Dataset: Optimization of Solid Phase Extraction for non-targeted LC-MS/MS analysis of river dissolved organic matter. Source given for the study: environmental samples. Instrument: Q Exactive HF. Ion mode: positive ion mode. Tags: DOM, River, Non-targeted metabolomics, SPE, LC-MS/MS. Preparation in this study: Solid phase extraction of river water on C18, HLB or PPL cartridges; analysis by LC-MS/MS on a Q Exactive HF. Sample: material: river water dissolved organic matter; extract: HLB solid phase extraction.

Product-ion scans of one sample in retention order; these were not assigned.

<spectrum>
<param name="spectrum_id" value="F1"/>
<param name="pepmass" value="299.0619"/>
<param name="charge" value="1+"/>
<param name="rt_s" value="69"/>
<mz_array>57.9892 78.0703 214.8197 219.8753 225.2802 259.2362 266.9989 281.0532 283.0300 299.0618</mz_array>
<intensity_array>4 5 5 19 5 5 7 7 23 100</intensity_array>
</spectrum>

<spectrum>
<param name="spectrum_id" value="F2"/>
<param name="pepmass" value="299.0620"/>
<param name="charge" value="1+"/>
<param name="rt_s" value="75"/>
<mz_array>91.0574 219.8764 265.9743 266.9991 281.0507 283.0303 299.0617</mz_array>
<intensity_array>6 17 4 6 9 22 100</intensity_array>
</spectrum>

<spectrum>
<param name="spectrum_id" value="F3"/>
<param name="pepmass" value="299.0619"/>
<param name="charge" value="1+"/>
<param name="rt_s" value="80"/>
<mz_array>52.0115 72.0067 101.9689 128.9270 219.8759 281.0530 283.0296 285.0259 299.0621</mz_array>
<intensity_array>3 4 3 4 15 9 17 4 100</intensity_array>
</spectrum>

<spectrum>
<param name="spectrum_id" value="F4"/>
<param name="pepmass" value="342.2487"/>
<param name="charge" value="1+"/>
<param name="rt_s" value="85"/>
<mz_array>54.0815 55.9715 57.0705 74.0970 75.9868 214.1191 224.0756 293.8810 303.3113</mz_array>
<intensity_array>5 5 6 100 6 12 5 5 6</intensity_array>
</spectrum>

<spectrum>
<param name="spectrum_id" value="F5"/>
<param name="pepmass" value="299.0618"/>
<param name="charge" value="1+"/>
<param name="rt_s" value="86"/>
<mz_array>66.9766 91.0581 131.8995 219.8848 281.0521 283.0306 299.0616</mz_array>
<intensity_array>5 7 5 10 8 23 100</intensity_array>
</spectrum>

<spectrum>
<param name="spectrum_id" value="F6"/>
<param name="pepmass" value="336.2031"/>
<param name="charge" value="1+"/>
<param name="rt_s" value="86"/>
<mz_array>57.0706 150.0770 164.0928 168.0885 182.1033 192.0880 250.1307 318.1369 336.2041</mz_array>
<intensity_array>4 4 12 7 5 32 5 4 100</intensity_array>
</spectrum>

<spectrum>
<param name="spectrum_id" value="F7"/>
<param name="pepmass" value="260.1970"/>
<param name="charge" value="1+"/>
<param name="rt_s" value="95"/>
<mz_array>57.0706 74.0970 85.0760 103.0864 158.0072 222.8017</mz_array>
<intensity_array>12 100 4 6 13 8</intensity_array>
</spectrum>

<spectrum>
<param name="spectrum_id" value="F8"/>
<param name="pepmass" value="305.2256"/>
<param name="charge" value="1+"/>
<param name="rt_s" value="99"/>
<mz_array>72.0814 222.9777 287.1003 287.1414 305.2251</mz_array>
<intensity_array>29 4 3 3 100</intensity_array>
</spectrum>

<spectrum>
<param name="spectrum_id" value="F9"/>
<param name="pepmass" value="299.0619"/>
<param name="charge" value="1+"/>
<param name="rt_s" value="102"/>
<mz_array>91.0582 136.0619 196.1332 220.1732 266.9979 283.0305 285.0276 299.0622</mz_array>
<intensity_array>5 7 9 16 7 21 6 100</intensity_array>
</spectrum>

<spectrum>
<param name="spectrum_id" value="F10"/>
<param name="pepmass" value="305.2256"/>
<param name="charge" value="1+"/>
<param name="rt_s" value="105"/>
<mz_array>72.0814 74.0971 77.9341 89.9117 108.0798 169.0963 179.0808 193.0969 220.0213 305.2253</mz_array>
<intensity_array>30 2 2 2 2 4 3 6 5 100</intensity_array>
</spectrum>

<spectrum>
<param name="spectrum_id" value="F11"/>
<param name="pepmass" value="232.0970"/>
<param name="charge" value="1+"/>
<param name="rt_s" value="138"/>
<mz_array>83.9998 87.0442 104.0499 116.8931 154.0307 166.9956 174.1273 188.0697 232.0963</mz_array>
<intensity_array>4 5 5 4 4 5 12 5 100</intensity_array>
</spectrum>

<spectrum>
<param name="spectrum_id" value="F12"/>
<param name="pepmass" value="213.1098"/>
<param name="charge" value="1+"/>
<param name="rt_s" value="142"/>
<mz_array>81.0703 88.0761 93.0699 97.0652 107.0859 125.0960 149.0954 167.1043 185.0956 213.1097</mz_array>
<intensity_array>3 7 4 4 4 3 4 3 3 100</intensity_array>
</spectrum>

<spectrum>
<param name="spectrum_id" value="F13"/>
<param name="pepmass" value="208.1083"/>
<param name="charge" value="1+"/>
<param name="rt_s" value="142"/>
<mz_array>59.0497 86.0602 98.0602 111.0555 120.0442 122.0712 123.0558 162.0909 165.0894 172.0865 190.0982 190.1187 208.1100</mz_array>
<intensity_array>3 7 5 3 3 7 18 4 5 6 73 4 100</intensity_array>
</spectrum>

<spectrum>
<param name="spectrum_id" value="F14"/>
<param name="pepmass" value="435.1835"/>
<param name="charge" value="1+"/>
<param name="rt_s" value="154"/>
<mz_array>56.9255 98.9348 175.0783 213.8143 287.1095 303.3200 361.1461 435.1832</mz_array>
<intensity_array>4 5 4 4 5 6 30 100</intensity_array>
</spectrum>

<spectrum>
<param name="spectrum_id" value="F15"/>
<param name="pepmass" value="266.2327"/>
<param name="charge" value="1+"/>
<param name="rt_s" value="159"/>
<mz_array>57.0707 74.0970 106.0655 119.0858 194.1174 195.0913 220.0959 248.1281</mz_array>
<intensity_array>5 100 5 6 5 6 5 7</intensity_array>
</spectrum>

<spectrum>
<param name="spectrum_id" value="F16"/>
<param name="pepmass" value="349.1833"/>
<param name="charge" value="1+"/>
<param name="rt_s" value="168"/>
<mz_array>74.0971 83.0496 123.0806 134.8933 135.0801 143.0846 313.1451 349.1808</mz_array>
<intensity_array>6 5 5 5 5 5 9 100</intensity_array>
</spectrum>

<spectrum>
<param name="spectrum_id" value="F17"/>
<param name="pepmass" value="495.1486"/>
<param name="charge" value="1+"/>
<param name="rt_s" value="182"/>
<mz_array>54.0854 74.0970 89.9125 96.1020 153.8210 218.2764 239.8424 265.3098 303.3301 375.1974 428.0569 437.1966 495.1425</mz_array>
<intensity_array>4 4 5 4 4 15 4 4 7 35 5 5 100</intensity_array>
</spectrum>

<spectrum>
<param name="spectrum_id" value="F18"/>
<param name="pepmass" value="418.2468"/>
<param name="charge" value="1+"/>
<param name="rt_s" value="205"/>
<mz_array>74.0972 77.0059 95.0163 121.0316 125.0599 145.0678 147.0473 165.0571 189.0936 191.0732</mz_array>
<intensity_array>47 54 91 7 7 77 100 11 29 10</intensity_array>
</spectrum>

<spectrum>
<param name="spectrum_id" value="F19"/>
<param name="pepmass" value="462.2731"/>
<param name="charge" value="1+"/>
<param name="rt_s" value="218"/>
<mz_array>74.0971 77.0059 95.0164 113.0261 121.0317 145.0677 147.0472 165.0575 189.0941 191.0733 213.2161 218.0025 218.0283 303.3392</mz_array>
<intensity_array>13 38 67 4 9 27 100 9 11 13 4 8 13 4</intensity_array>
</spectrum>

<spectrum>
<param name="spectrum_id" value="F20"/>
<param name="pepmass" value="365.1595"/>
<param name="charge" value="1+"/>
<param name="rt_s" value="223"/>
<mz_array>199.0871 214.0730 280.0750 306.0546 365.1550</mz_array>
<intensity_array>17 5 100 16 5</intensity_array>
</spectrum>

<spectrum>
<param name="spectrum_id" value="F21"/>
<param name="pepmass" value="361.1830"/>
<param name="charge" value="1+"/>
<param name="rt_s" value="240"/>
<mz_array>69.0339 81.0708 83.0495 107.0855 135.0801 143.0814 159.0806 161.0960 173.0959 187.1116 189.0910 199.1121 211.1114 213.0914 223.1115 255.1374 269.1165 297.1493 303.1766 343.1149 343.1572 361.1806</mz_array>
<intensity_array>7 8 13 7 8 12 8 8 8 8 8 8 7 8 7 7 7 7 15 8 11 100</intensity_array>
</spectrum>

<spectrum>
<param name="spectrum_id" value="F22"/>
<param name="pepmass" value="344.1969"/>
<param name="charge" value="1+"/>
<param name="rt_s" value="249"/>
<mz_array>57.0706 74.0971 180.0809 210.0914 216.9737 216.9996 253.0967 254.0812 303.3237</mz_array>
<intensity_array>10 100 26 32 4 13 15 37 4</intensity_array>
</spectrum>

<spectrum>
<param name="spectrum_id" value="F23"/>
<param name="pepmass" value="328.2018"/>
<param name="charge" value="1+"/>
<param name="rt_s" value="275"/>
<mz_array>57.0705 65.9920 67.9899 74.0970 121.0654 164.0965 192.0807 194.0965 216.0654 222.8421 237.1019 259.8559 282.1151 310.1453 321.9818</mz_array>
<intensity_array>11 5 5 74 5 5 9 66 6 9 100 5 5 12 6</intensity_array>
</spectrum>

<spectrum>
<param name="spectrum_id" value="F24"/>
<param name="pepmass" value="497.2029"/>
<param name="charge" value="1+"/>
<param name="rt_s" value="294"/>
<mz_array>63.0443 74.0971 144.9932 218.9485 261.1301 277.0712 321.0979 365.1243 375.1963 383.1331 450.9517 479.1906 497.1959</mz_array>
<intensity_array>4 21 9 14 6 21 75 100 7 28 4 5 15</intensity_array>
</spectrum>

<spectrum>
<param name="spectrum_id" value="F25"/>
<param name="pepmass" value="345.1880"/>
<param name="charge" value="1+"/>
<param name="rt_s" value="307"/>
<mz_array>163.0726 177.0884 207.0990 273.1677 281.1531 299.1649 309.0390 309.1497 317.0763 327.1618</mz_array>
<intensity_array>50 100 28 14 5 6 6 4 7 4</intensity_array>
</spectrum>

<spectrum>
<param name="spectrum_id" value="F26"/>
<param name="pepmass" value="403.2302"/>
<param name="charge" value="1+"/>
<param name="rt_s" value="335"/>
<mz_array>273.1678 331.1707 331.2088</mz_array>
<intensity_array>6 50 100</intensity_array>
</spectrum>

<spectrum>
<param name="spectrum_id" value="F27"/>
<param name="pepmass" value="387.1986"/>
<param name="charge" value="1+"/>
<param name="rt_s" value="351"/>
<mz_array>74.0971 83.0499 95.0856 105.0703 109.0652 119.0861 121.1015 135.0813 137.0592 145.1011 149.0962 173.0953 177.0911 197.0965 199.1118 225.1267 235.1474 253.1222 281.1524 303.3181 369.1828 387.1953</mz_array>
<intensity_array>15 8 9 8 9 10 8 7 8 7 7 11 9 7 7 10 7 7 7 8 19 100</intensity_array>
</spectrum>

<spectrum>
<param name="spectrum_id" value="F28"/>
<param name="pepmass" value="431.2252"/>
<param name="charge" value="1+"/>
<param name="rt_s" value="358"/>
<mz_array>55.0546 74.0968 81.0703 83.0859 93.0699 95.0503 95.0861 102.0554 105.0708 107.0859 109.0650 119.0856 121.0642 133.1019 145.1003 175.0745 177.1274 303.3380 306.0969 373.2176 413.2153 431.2267</mz_array>
<intensity_array>6 13 7 6 7 8 9 6 7 8 8 6 7 6 6 6 6 15 7 12 12 100</intensity_array>
</spectrum>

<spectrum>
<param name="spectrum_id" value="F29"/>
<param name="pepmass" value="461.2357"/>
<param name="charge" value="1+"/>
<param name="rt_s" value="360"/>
<mz_array>74.0972 107.0863 135.0807 218.9483 331.2078 389.2140 403.2308</mz_array>
<intensity_array>5 5 4 10 21 100 6</intensity_array>
</spectrum>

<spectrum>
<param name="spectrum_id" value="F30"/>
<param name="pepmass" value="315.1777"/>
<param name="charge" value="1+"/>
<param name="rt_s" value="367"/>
<mz_array>81.0703 105.0699 107.0859 145.1010 147.0803 157.1008 161.0958 171.1163 177.0893 181.1015 209.1313 213.1263 220.2052 223.1479 241.1577 251.1409 255.1386 269.1537 269.1892 297.1485 297.1837 315.1766</mz_array>
<intensity_array>7 8 8 9 16 9 8 8 7 7 7 7 10 8 8 7 7 14 14 14 8 100</intensity_array>
</spectrum>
